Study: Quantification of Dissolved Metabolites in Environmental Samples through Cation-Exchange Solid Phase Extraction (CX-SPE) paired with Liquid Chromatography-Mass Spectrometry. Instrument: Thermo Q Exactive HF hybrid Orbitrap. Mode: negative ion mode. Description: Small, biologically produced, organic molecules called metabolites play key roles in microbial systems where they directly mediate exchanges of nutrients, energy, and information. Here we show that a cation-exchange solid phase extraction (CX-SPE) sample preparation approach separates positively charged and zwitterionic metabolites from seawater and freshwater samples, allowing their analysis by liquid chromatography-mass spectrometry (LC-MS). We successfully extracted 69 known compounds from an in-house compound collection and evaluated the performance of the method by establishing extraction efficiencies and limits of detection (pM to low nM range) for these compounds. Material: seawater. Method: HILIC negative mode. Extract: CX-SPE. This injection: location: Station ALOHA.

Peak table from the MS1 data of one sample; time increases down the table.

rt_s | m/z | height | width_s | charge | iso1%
176 | 201.023 | 4.3e5 | 14 | - | -
176 | 173.927 | 3.1e5 | 13 | - | -
176 | 139.537 | 2.7e5 | 5 | - | -
176 | 140.395 | 2.7e5 | 5 | - | -
176 | 61.115 | 2.4e5 | 9 | - | -
176 | 130.930 | 2.2e5 | 7 | - | -
176 | 173.828 | 1.8e5 | 5 | - | -
176 | 420.171 | 8.8e4 | 9 | - | -
177 | 104.993 | 3.6e5 | 7 | - | -
177 | 348.870 | 1.4e5 | 14 | - | -
177 | 61.036 | 1.2e5 | 23 | - | -
177 | 80.956 | 1.2e5 | 8 | - | -
177 | 64.000 | 8.7e4 | 36 | - | -
177 | 560.876 | 7.6e4 | 13 | - | -
178 | 136.051 | 4.4e5 | 8 | - | -
178 | 68.013 | 4.0e5 | 10 | - | -
178 | 214.081 | 2.6e5 | 1119 | - | -
178 | 108.056 | 2.0e5 | 9 | - | -
178 | 167.053 | 1.9e5 | 24 | - | -
178 | 123.067 | 1.8e5 | 3 | - | -
178 | 61.005 | 7.3e4 | 10 | - | -
179 | 293.177 | 9.4e4 | 82 | - | -
180 | 283.629 | 5.9e4 | 127 | - | -
181 | 243.008 | 1.0e5 | 14 | - | -
181 | 82.960 | 5.8e4 | 30 | - | -
181 | 96.044 | 5.0e4 | 15 | - | -
181 | 124.001 | 4.9e4 | 6 | - | -
182 | 105.045 | 3.8e5 | 5 | - | -
182 | 131.035 | 2.8e5 | 4 | - | -
182 | 111.055 | 2.5e5 | 10 | - | -
182 | 122.035 | 2.3e5 | 9 | - | -
182 | 138.066 | 2.2e5 | 19 | - | -
182 | 134.072 | 1.7e5 | 7 | - | -
182 | 175.062 | 1.5e5 | 8 | - | -
182 | 189.078 | 1.5e5 | 7 | - | -
182 | 67.029 | 1.4e5 | 10 | - | -
182 | 101.035 | 4.9e4 | 12 | - | -
183 | 117.055 | 8.3e4 | 22 | - | -
184 | 121.971 | 4.1e5 | 4 | - | -
184 | 61.001 | 2.8e5 | 4 | - | -
184 | 120.973 | 7.6e4 | 7 | - | -
185 | 262.914 | 8.1e4 | 7 | - | -
185 | 130.057 | 6.0e4 | 12 | - | -
186 | 167.053 | 1.4e5 | 8 | - | -
186 | 143.071 | 6.6e4 | 26 | - | -
186 | 227.031 | 5.6e4 | 8 | - | -
186 | 237.090 | 5.1e4 | 15 | - | -
187 | 215.002 | 3.3e5 | 7 | - | -
187 | 120.975 | 1.3e5 | 7 | - | -
187 | 205.018 | 6.8e4 | 18 | - | -
187 | 260.916 | 5.1e4 | 6 | - | -
188 | 198.041 | 7.2e4 | 10 | - | -
188 | 117.091 | 6.5e4 | 8 | - | -
188 | 200.173 | 5.9e4 | 33 | - | -
188 | 255.101 | 4.9e4 | 6 | - | -
189 | 130.040 | 4.3e5 | 12 | - | -
189 | 131.035 | 4.0e5 | 7 | - | -
189 | 93.008 | 1.7e5 | 8 | - | -
189 | 167.053 | 1.4e5 | 11 | - | -
189 | 119.061 | 1.1e5 | 12 | - | -
189 | 196.064 | 1.0e5 | 41 | - | -
189 | 88.998 | 8.2e4 | 10 | - | -
189 | 184.007 | 7.8e4 | 36 | - | -
189 | 95.060 | 5.5e4 | 15 | - | -
190 | 147.067 | 3.9e5 | 11 | - | -
190 | 111.055 | 3.4e5 | 11 | - | -
190 | 122.035 | 3.2e5 | 7 | - | -
190 | 186.078 | 3.1e5 | 7 | - | -
190 | 138.066 | 2.9e5 | 6 | - | -
190 | 107.024 | 2.9e5 | 11 | - | -
190 | 96.056 | 2.7e5 | 11 | - | -
190 | 115.076 | 2.3e5 | 94 | - | -
190 | 229.018 | 2.2e5 | 20 | - | -
190 | 134.072 | 2.1e5 | 8 | - | -
190 | 108.019 | 1.9e5 | 6 | - | -
190 | 149.046 | 1.9e5 | 9 | - | -
190 | 123.067 | 1.9e5 | 7 | - | -
190 | 93.045 | 1.9e5 | 31 | - | -
190 | 160.062 | 1.3e5 | 6 | - | -
190 | 174.078 | 1.3e5 | 7 | - | -
190 | 104.024 | 1.1e5 | 12 | - | -
190 | 167.034 | 1.1e5 | 19 | - | -
190 | 128.054 | 1.1e5 | 10 | - | -
190 | 84.019 | 1.0e5 | 5 | - | -
190 | 216.089 | 9.7e4 | 20 | - | -
190 | 160.051 | 9.6e4 | 20 | - | -
190 | 79.029 | 9.5e4 | 6 | - | -
190 | 204.089 | 9.0e4 | 11 | - | -
190 | 92.032 | 8.6e4 | 24 | - | -
190 | 137.046 | 7.8e4 | 11 | - | -
190 | 187.097 | 7.8e4 | 11 | - | -
190 | 61.027 | 7.6e4 | 10 | - | -
190 | 108.039 | 7.5e4 | 10 | - | -
190 | 203.093 | 7.2e4 | 35 | - | -
190 | 188.057 | 7.1e4 | 9 | - | -
190 | 230.105 | 5.8e4 | 5 | - | -
190 | 176.057 | 5.5e4 | 7 | - | -
190 | 191.057 | 5.4e4 | 15 | - | -
190 | 243.100 | 5.3e4 | 10 | - | -
190 | 146.046 | 5.2e4 | 9 | - | -
191 | 182.997 | 1.6e5 | 12 | - | -
191 | 61.998 | 8.6e4 | 37 | - | -
192 | 66.009 | 3.5e5 | 6 | - | -
192 | 69.008 | 1.6e5 | 6 | - | -
192 | 111.019 | 1.2e5 | 12 | - | -
192 | 94.040 | 8.9e4 | 6 | - | -
192 | 115.029 | 8.1e4 | 7 | - | -
192 | 135.030 | 7.1e4 | 11 | - | -
192 | 191.094 | 6.9e4 | 15 | - | -
192 | 211.074 | 4.9e4 | 15 | - | -
193 | 213.023 | 2.3e5 | 19 | - | -
193 | 88.003 | 2.0e5 | 11 | - | -
193 | 139.051 | 7.3e4 | 25 | - | -
193 | 126.952 | 5.8e4 | 4 | - | -
194 | 196.910 | 9.9e4 | 11 | - | -
194 | 151.006 | 9.7e4 | 18 | - | -
194 | 128.034 | 6.2e4 | 80 | - | -
195 | 126.904 | 6.6e4 | 24 | - | -
195 | 128.009 | 3.9e5 | 10 | - | -
195 | 61.115 | 1.5e5 | 11 | - | -
195 | 85.040 | 8.2e4 | 64 | - | -
195 | 109.051 | 7.7e4 | 12 | - | -
195 | 154.050 | 6.8e4 | 25 | - | -
196 | 108.056 | 2.3e5 | 11 | - | -
196 | 108.019 | 1.8e5 | 4 | - | -
196 | 76.987 | 1.5e5 | 18 | - | -
196 | 142.947 | 7.2e4 | 7 | - | -
197 | 212.020 | 2.1e5 | 5 | - | -
197 | 209.009 | 6.9e4 | 15 | - | -
197 | 85.003 | 6.0e4 | 11 | - | -
198 | 134.009 | 1.9e5 | 5 | - | -
198 | 71.013 | 7.6e4 | 119 | - | -
198 | 229.145 | 7.0e4 | 34 | - | -
198 | 117.928 | 6.3e4 | 97 | - | -
198 | 102.019 | 5.9e4 | 12 | - | -
199 | 233.155 | 5.6e4 | 39 | - | -
200 | 127.039 | 1.1e5 | 42 | - | -
200 | 201.078 | 9.2e4 | 5 | - | -
200 | 155.035 | 7.0e4 | 7 | - | -
200 | 113.060 | 5.4e4 | 21 | - | -
201 | 163.062 | 4.3e5 | 4 | 1 | 9
201 | 186.078 | 4.2e5 | 4 | - | -
201 | 147.067 | 4.1e5 | 4 | 1 | 13
201 | 123.056 | 4.1e5 | 4 | - | -
201 | 159.067 | 4.1e5 | 4 | - | -
201 | 90.009 | 3.6e5 | 3 | - | -
201 | 150.067 | 3.4e5 | 4 | - | -
201 | 146.072 | 3.0e5 | 4 | - | -
201 | 122.035 | 2.6e5 | 5 | - | -
201 | 175.062 | 2.6e5 | 4 | - | -
201 | 198.078 | 2.6e5 | 3 | - | -
201 | 172.062 | 2.4e5 | 4 | - | -
201 | 144.056 | 2.4e5 | 4 | - | -
201 | 116.024 | 2.3e5 | 3 | - | -
201 | 177.078 | 2.2e5 | 5 | - | -
201 | 89.013 | 2.2e5 | 4 | - | -
201 | 162.078 | 2.2e5 | 3 | - | -
201 | 93.008 | 2.1e5 | 4 | - | -
201 | 162.067 | 2.1e5 | 8 | - | -
201 | 173.083 | 2.0e5 | 5 | - | -
201 | 189.078 | 1.9e5 | 5 | - | -
201 | 135.067 | 1.9e5 | 8 | - | -
201 | 185.082 | 1.9e5 | 17 | - | -
201 | 161.083 | 1.7e5 | 4 | - | -
201 | 225.089 | 1.7e5 | 4 | - | -
201 | 121.040 | 1.7e5 | 4 | - | -
201 | 183.067 | 1.6e5 | 7 | - | -
201 | 174.078 | 1.5e5 | 5 | - | -
201 | 190.073 | 1.5e5 | 7 | - | -
201 | 133.040 | 1.5e5 | 4 | - | -
201 | 160.051 | 1.5e5 | 6 | - | -
201 | 158.046 | 1.5e5 | 7 | - | -
201 | 119.061 | 1.4e5 | 4 | - | -
201 | 119.024 | 1.1e5 | 4 | - | -
201 | 135.056 | 1.1e5 | 5 | - | -
201 | 114.068 | 1.0e5 | 22 | - | -
201 | 176.082 | 8.2e4 | 40 | - | -
201 | 98.035 | 7.3e4 | 8 | - | -
201 | 95.060 | 6.9e4 | 3 | - | -
201 | 170.072 | 5.6e4 | 7 | - | -
202 | 136.040 | 1.5e5 | 12 | - | -
202 | 167.997 | 5.6e4 | 26 | - | -
203 | 196.987 | 2.0e5 | 12 | - | -
203 | 61.116 | 1.7e5 | 8 | - | -
203 | 61.005 | 5.3e4 | 13 | - | -
204 | 134.009 | 2.7e5 | 9 | - | -
204 | 115.998 | 2.5e5 | 13 | - | -
205 | 88.039 | 1.7e5 | 13 | - | -
205 | 226.018 | 1.3e5 | 34 | - | -
205 | 224.093 | 8.2e4 | 23 | - | -
205 | 188.990 | 8.2e4 | 17 | - | -
205 | 238.128 | 6.7e4 | 16 | - | -
206 | 201.006 | 1.5e5 | 15 | - | -
206 | 160.991 | 1.3e5 | 14 | - | -
206 | 167.053 | 1.3e5 | 8 | - | -
207 | 61.001 | 2.6e5 | 3 | - | -
207 | 166.014 | 7.7e4 | 13 | - | -
208 | 181.991 | 1.5e5 | 16 | - | -
209 | 214.018 | 2.0e5 | 17 | - | -
209 | 137.994 | 1.4e5 | 7 | - | -
